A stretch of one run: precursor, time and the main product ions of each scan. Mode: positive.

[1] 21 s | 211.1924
|#|Mass|Abundance|
|---|---|---|
|1|88.1093|100|
|2|102.1225|1|
|3|127.0469|1|
|4|129.0468|1|
|5|149.0531|1|
|6|169.0915|2|
|7|170.0753|1|
|8|193.1215|1|
|9|194.0793|1|

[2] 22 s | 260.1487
|#|Mass|Abundance|
|---|---|---|
|1|54.9890|4|
|2|98.9758|100|
|3|140.0018|38|
|4|158.9626|12|
|5|158.9956|28|
|6|159.0326|42|
|7|170.1180|6|
|8|177.0627|28|
|9|178.0560|4|
|10|200.0226|7|
|11|200.0592|18|
|12|207.1384|4|
|13|216.1190|6|
|14|219.0603|11|
|15|219.0887|4|
|16|219.1065|6|
|17|225.1527|5|
|18|242.1115|14|
|19|242.2115|7|
|20|243.1252|5|
|21|243.1523|4|
|22|260.1471|71|

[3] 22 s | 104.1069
|#|Mass|Abundance|
|---|---|---|
|1|58.0655|23|
|2|59.0729|2|
|3|60.0814|35|
|4|104.1043|100|

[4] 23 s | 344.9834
|#|Mass|Abundance|
|---|---|---|
|1|98.9853|1|
|2|104.9922|25|
|3|140.1422|1|
|4|180.9789|3|
|5|181.0782|1|
|6|252.0009|1|
|7|255.1613|1|
|8|262.9802|93|
|9|263.0170|1|
|10|263.0701|2|
|11|263.1169|1|
|12|263.1800|2|
|13|285.1094|1|
|14|287.1506|1|
|15|327.2193|1|
|16|328.0795|4|
|17|328.2234|1|
|18|344.9849|100|

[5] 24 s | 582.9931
|#|Mass|Abundance|
|---|---|---|
|1|186.9910|50|
|2|254.9795|43|
|3|268.9999|84|
|4|292.9605|8|
|5|359.0208|13|
|6|418.9935|64|
|7|419.0573|14|
|8|433.0171|100|
|9|460.9861|5|
|10|500.9832|25|
|11|501.0007|15|
|12|515.0028|20|
|13|523.2383|20|

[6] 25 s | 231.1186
|#|Mass|Abundance|
|---|---|---|
|1|59.0649|11|
|2|81.0733|2|
|3|88.1115|6|
|4|94.0674|2|
|5|105.0280|100|
|6|118.1181|9|
|7|144.9811|13|
|8|149.0181|32|
|9|171.0672|17|
|10|187.0277|44|
|11|195.1340|9|
|12|195.1428|6|
|13|196.9679|3|
|14|213.1628|9|
|15|213.1900|12|
|16|214.0822|3|
|17|214.0967|3|
|18|214.1111|9|
|19|214.1411|12|

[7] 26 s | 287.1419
|#|Mass|Abundance|
|---|---|---|
|1|55.0565|3|
|2|59.0621|4|
|3|83.0827|3|
|4|88.1135|10|
|5|95.0888|3|
|6|97.0676|3|
|7|100.0373|3|
|8|100.1126|5|
|9|138.1351|4|
|10|164.1507|7|
|11|192.9803|3|
|12|203.1378|6|
|13|206.1618|5|
|14|210.1532|8|
|15|227.1364|3|
|16|234.1560|5|
|17|245.1491|7|
|18|252.1639|14|
|19|270.1367|6|
|20|270.1779|67|
|21|270.2184|4|
|22|287.1461|100|

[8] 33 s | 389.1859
|#|Mass|Abundance|
|---|---|---|
|1|69.0379|1|
|2|77.0405|2|
|3|78.0455|2|
|4|88.1198|1|
|5|94.0746|2|
|6|103.0571|1|
|7|105.0704|45|
|8|106.0741|24|
|9|107.0771|6|
|10|121.0618|3|
|11|122.0703|7|
|12|123.0688|2|
|13|129.0551|6|
|14|180.9758|1|
|15|267.1188|2|
|16|268.1347|2|
|17|306.1879|2|
|18|326.1903|2|
|19|371.1830|1|
|20|372.3165|2|
|21|372.3369|1|
|22|389.1871|100|

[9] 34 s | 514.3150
|#|Mass|Abundance|
|---|---|---|
|1|83.0875|2|
|2|100.1134|16|
|3|119.0860|7|
|4|135.0802|1|
|5|281.1384|1|
|6|415.2109|13|
|7|514.3145|100|

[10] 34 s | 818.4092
|#|Mass|Abundance|
|---|---|---|
|1|105.0698|1|
|2|119.0854|10|
|3|135.0805|3|
|4|267.1212|2|
|5|281.1380|6|
|6|295.1162|1|
|7|387.1796|27|
|8|397.1981|1|
|9|404.2057|16|
|10|415.2110|100|
|11|432.2375|51|
|12|818.4077|28|

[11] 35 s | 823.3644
|#|Mass|Abundance|
|---|---|---|
|1|409.1614|26|
|2|437.1929|100|
|3|823.3640|27|

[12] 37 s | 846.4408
|#|Mass|Abundance|
|---|---|---|
|1|119.0859|10|
|2|135.0806|3|
|3|281.1385|5|
|4|295.1175|1|
|5|397.1998|1|
|6|415.2111|100|
|7|432.2379|51|
|8|846.4385|32|

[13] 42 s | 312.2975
|#|Mass|Abundance|
|---|---|---|
|1|88.1132|100|
|2|121.0632|5|
|3|127.0871|4|
|4|144.0615|11|
|5|149.0212|10|
|6|161.1190|4|
|7|183.0994|19|
|8|225.1943|14|
|9|229.0683|7|
|10|239.1482|8|
|11|252.1948|4|
|12|267.2176|8|
|13|268.2240|9|
|14|270.1452|4|
|15|270.1816|4|
|16|277.1472|7|
|17|277.2111|5|
|18|277.2498|4|
|19|295.1492|7|
|20|295.2122|16|
|21|295.2566|3|
|22|312.3003|37|

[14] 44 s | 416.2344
|#|Mass|Abundance|
|---|---|---|
|1|88.1135|6|
|2|91.0557|2|
|3|92.0595|2|
|4|107.0860|4|
|5|108.0897|1|
|6|117.0697|2|
|7|118.0723|1|
|8|119.0861|100|
|9|120.0894|60|
|10|129.0537|1|
|11|133.0642|2|
|12|134.0695|1|
|13|135.0804|15|
|14|136.0845|9|
|15|147.0652|2|
|16|281.1398|4|
|17|282.1440|6|
|18|296.1161|3|
|19|319.2816|1|
|20|398.2111|2|
|21|399.2478|4|

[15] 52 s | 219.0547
|#|Mass|Abundance|
|---|---|---|
|1|54.9877|3|
|2|98.9757|100|
|3|113.0619|2|
|4|118.0887|3|
|5|119.0861|2|
|6|121.1006|3|
|7|132.1342|3|
|8|145.1064|2|
|9|157.0534|4|
|10|158.9278|3|
|11|158.9953|22|
|12|159.0334|36|
|13|161.1382|2|
|14|177.0216|2|
|15|177.0423|3|
|16|177.9816|2|
|17|203.1432|6|

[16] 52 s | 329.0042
|#|Mass|Abundance|
|---|---|---|
|1|80.9750|7|
|2|88.1125|3|
|3|98.9838|100|
|4|100.9884|4|
|5|102.1285|6|
|6|157.0906|1|
|7|174.9919|71|
|8|176.9894|23|
|9|229.0983|5|
|10|250.9974|24|
|11|252.9964|18|
|12|270.1352|10|
|13|329.0021|92|

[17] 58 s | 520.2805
|#|Mass|Abundance|
|---|---|---|
|1|88.1134|46|
|2|133.0835|1|
|3|419.2296|5|
|4|419.2628|2|
|5|503.3076|11|
|6|520.2833|100|

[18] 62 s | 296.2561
|#|Mass|Abundance|
|---|---|---|
|1|57.0726|2|
|2|121.0283|3|
|3|149.0226|100|
|4|167.0357|1|
|5|184.0176|1|
|6|195.0585|2|
|7|195.0773|1|
|8|205.0864|14|
|9|212.1402|1|
|10|213.1354|2|
|11|223.1001|3|
|12|240.0788|2|
|13|254.1534|2|
|14|254.1784|2|
|15|279.1596|28|
|16|296.2553|39|

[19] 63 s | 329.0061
|#|Mass|Abundance|
|---|---|---|
|1|80.9736|5|
|2|86.0628|5|
|3|88.1117|12|
|4|98.9856|77|
|5|102.1295|14|
|6|162.9221|3|
|7|174.9921|38|
|8|176.9901|30|
|9|198.1198|3|
|10|251.0042|20|
|11|252.9937|53|
|12|268.2631|6|
|13|270.1366|6|
|14|312.1915|9|
|15|329.0013|100|

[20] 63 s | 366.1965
|#|Mass|Abundance|
|---|---|---|
|1|88.0772|2|
|2|88.1132|100|
|3|181.0592|2|
|4|201.0439|6|
|5|222.1270|1|
|6|223.1037|3|
|7|265.1181|1|
|8|279.0934|22|
|9|279.1125|3|
|10|282.1830|2|
|11|324.1888|1|
|12|366.1965|9|

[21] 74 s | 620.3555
|#|Mass|Abundance|
|---|---|---|
|1|88.1128|15|
|2|102.1292|1|
|3|133.0864|1|
|4|177.1082|1|
|5|277.2196|1|
|6|491.2863|1|
|7|496.2730|1|
|8|525.2153|1|
|9|533.2576|1|
|10|540.4212|1|
|11|557.8708|1|
|12|585.3213|1|
|13|603.4155|2|
|14|618.3822|1|
|15|620.3562|100|

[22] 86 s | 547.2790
|#|Mass|Abundance|
|---|---|---|
|1|59.0633|13|
|2|89.0617|1|
|3|119.0880|1|
|4|121.0668|1|
|5|133.0864|3|
|6|177.1119|2|
|7|212.1355|1|
|8|247.2025|1|
|9|248.2085|1|
|10|274.2230|1|
|11|291.2401|1|
|12|292.2392|3|
|13|336.2643|1|
|14|347.3384|1|
|15|360.2151|1|
|16|403.2079|1|
|17|403.2323|3|
|18|404.2449|3|
|19|529.3557|1|
|20|530.3754|30|
|21|545.5148|1|
|22|547.2792|100|

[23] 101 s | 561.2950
|#|Mass|Abundance|
|---|---|---|
|1|59.0634|12|
|2|350.2777|1|
|3|423.0861|1|
|4|499.0674|1|
|5|501.1053|2|
|6|532.3272|1|
|7|544.3808|2|
|8|559.4883|1|
|9|561.2949|100|

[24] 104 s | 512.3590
|#|Mass|Abundance|
|---|---|---|
|1|86.0968|1|
|2|89.0609|1|
|3|125.0002|1|
|4|133.0843|2|
|5|177.1138|1|
|6|184.0728|31|
|7|185.0763|15|
|8|186.0777|11|
|9|327.2002|7|
|10|327.2901|1|
|11|494.3495|4|
|12|495.3903|3|
|13|512.3571|100|

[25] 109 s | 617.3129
|#|Mass|Abundance|
|---|---|---|
|1|101.1081|1|
|2|104.1082|2|
|3|146.9809|2|
|4|327.2882|3|
|5|451.2198|1|
|6|452.2207|1|
|7|473.2629|31|
|8|518.2592|1|
|9|532.3362|100|
|10|617.3148|91|

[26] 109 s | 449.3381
|#|Mass|Abundance|
|---|---|---|
|1|59.0630|62|
|2|84.0776|1|
|3|88.1118|3|
|4|265.1380|5|
|5|366.2026|12|
|6|449.3376|100|

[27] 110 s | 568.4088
|#|Mass|Abundance|
|---|---|---|
|1|104.1074|2|
|2|184.0729|13|
|3|492.3430|8|
|4|510.3534|100|
|5|568.4072|13|

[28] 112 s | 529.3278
|#|Mass|Abundance|
|---|---|---|
|1|104.1080|9|
|2|124.9989|1|
|3|162.9465|2|
|4|184.0706|1|
|5|240.1028|1|
|6|316.9496|2|
|7|327.2834|4|
|8|346.9623|1|
|9|366.1786|2|
|10|433.2024|4|
|11|433.2851|1|
|12|434.2787|1|
|13|445.1849|1|
|14|445.2080|2|
|15|489.2239|2|
|16|490.7592|1|
|17|492.2574|1|
|18|492.2791|3|
|19|492.3411|14|
|20|493.3432|2|
|21|499.7889|5|
|22|529.3267|100|

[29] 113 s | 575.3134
|#|Mass|Abundance|
|---|---|---|
|1|59.0638|10|
|2|100.1187|1|
|3|104.1053|4|
|4|451.2045|1|
|5|452.2286|3|
|6|453.2181|2|
|7|457.2791|2|
|8|473.2546|8|
|9|474.2579|1|
|10|474.2769|5|
|11|532.3101|6|
|12|532.3426|10|
|13|533.3187|2|
|14|533.3442|27|
|15|534.3550|1|
|16|575.3064|100|

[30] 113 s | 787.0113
|#|Mass|Abundance|
|---|---|---|
|1|104.1080|2|
|2|327.2880|1|
|3|473.2610|23|
|4|474.2668|1|
|5|532.3361|100|
|6|533.3380|6|
|7|533.3583|1|
|8|787.0064|24|

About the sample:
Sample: material: lipid standards; run type: standard; method: reversed-phase LC-MS, positive mode, QTOF
Title: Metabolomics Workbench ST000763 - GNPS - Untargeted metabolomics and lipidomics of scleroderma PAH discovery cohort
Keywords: Metabolomics Workbench, ST000763, MS analysis
Accession: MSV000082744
